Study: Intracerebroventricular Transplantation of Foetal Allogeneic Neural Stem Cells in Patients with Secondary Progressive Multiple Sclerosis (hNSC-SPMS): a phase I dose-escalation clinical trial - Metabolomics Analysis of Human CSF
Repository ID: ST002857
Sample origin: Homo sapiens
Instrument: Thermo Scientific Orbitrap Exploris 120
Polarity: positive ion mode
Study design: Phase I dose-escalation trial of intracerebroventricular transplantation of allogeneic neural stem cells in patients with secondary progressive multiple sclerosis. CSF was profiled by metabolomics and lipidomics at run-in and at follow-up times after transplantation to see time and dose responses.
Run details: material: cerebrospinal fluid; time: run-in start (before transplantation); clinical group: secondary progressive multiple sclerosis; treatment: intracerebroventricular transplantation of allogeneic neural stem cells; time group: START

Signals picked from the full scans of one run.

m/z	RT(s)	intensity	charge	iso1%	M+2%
692.8352	186	4.3e4	-	-	-
540.8897	186	2.4e5	-	-	-
123.9645	186	2.4e5	-	-	-
636.1487	186	4.8e4	-	-	-
250.1778	186	4.4e4	-	-	-
458.3534	186	4.4e4	-	-	-
408.3085	187	7.5e5	1	22	-
226.1802	187	3.7e5	1	14	-
515.1025	187	2.3e5	1	31	27
597.1169	187	1.5e5	1	47	24
237.0801	187	1.2e5	-	-	-
354.3367	187	1.1e5	-	-	-
498.1669	187	8.9e4	-	-	-
244.1907	187	8.2e4	-	-	-
522.2045	187	7.3e4	-	-	-
567.1159	187	7.0e4	-	-	-
198.1852	187	5.0e4	-	-	-
208.1696	187	4.6e4	-	-	-
336.3262	187	3.9e4	-	-	-
376.3187	187	3.7e5	1	25	-
503.1223	187	1.9e5	-	-	-
228.1958	187	1.9e5	1	13	-
154.9902	187	1.0e5	-	-	-
209.1536	187	8.2e4	-	-	-
845.1134	187	5.6e5	1	72	57
840.1581	187	3.3e5	1	69	53
174.1277	187	1.4e5	-	-	-
182.9851	187	1.3e5	-	-	-
184.9855	187	7.0e4	-	-	-
906.8267	187	6.3e4	-	-	-
567.8921	187	4.5e4	-	-	-
447.0997	187	5.1e5	1	34	25
145.9855	187	4.6e5	-	-	-
429.0888	187	3.5e5	1	34	26
469.0814	187	1.4e5	1	30	20
420.8851	187	1.3e5	-	-	-
431.9173	187	8.7e4	-	-	-
627.1194	187	7.4e4	1	58	-
110.5218	187	4.5e4	-	-	-
163.0978	188	9.7e4	-	-	-
575.1057	188	8.8e4	-	-	-
537.0692	188	8.4e4	1	40	-
676.8647	188	6.2e4	-	-	-
523.3218	188	4.5e4	-	-	-
103.9556	188	2.3e5	-	-	-
369.2976	188	1.8e5	1	23	-
552.1971	188	3.1e5	1	42	20
859.1653	188	2.2e5	1	73	53
557.1526	188	1.3e5	1	50	-
854.2100	188	5.1e4	-	-	-
135.0030	189	1.3e5	-	-	-
670.4684	189	6.8e4	1	44	-
110.5219	189	5.0e4	-	-	-
704.1929	189	4.8e4	1	63	39
723.1648	189	4.3e4	1	48	-
99.0555	189	3.3e5	-	-	-
124.0871	189	3.1e5	-	-	-
709.1486	189	2.8e5	1	54	40
781.1883	189	2.2e5	1	71	52
675.4235	189	1.5e5	1	49	13
800.1629	189	1.2e5	-	-	-
776.2328	189	1.2e5	1	63	52
794.2069	189	6.2e4	1	76	-
89.5068	189	1.5e5	-	-	-
671.2208	189	5.4e4	1	55	27
767.1362	190	3.9e4	1	59	35
763.0839	190	6.0e4	1	53	35
124.0871	190	2.6e5	-	-	-
228.1958	190	1.7e5	1	13	-
244.1908	190	1.0e5	-	-	-
226.1802	190	9.8e4	-	-	-
250.1777	190	5.4e4	-	-	-
614.1431	191	3.8e5	-	-	-
408.3085	191	2.6e5	1	30	-
597.1166	191	1.4e5	1	46	39
616.1397	191	1.2e5	-	-	-
488.8727	191	8.7e4	-	-	-
499.9050	191	5.6e4	-	-	-
472.9021	191	2.0e5	1	10	-
576.1059	191	4.1e4	-	-	-
571.1680	191	2.3e5	1	53	29
912.1977	191	1.5e5	-	-	-
914.1965	191	1.0e5	1	55	-
917.1531	191	1.5e5	1	73	63
744.8524	192	6.7e4	-	-	-
596.1693	192	5.8e4	1	43	-
649.1456	192	5.5e4	1	51	39
422.8821	192	4.4e4	-	-	-
474.9401	192	4.7e4	-	-	-
764.1597	192	4.1e4	-	-	-
498.9015	192	6.0e5	-	-	-
216.9227	192	2.2e5	-	-	-
634.8765	192	2.1e5	-	-	-
83.0605	192	1.7e5	-	-	-
770.8513	192	1.2e5	-	-	-
624.8477	192	4.3e4	-	-	-
838.8386	193	1.1e5	1	15	-
783.1669	193	6.3e4	-	-	-
784.1673	193	5.9e4	-	-	-
566.8889	193	3.7e5	-	-	-
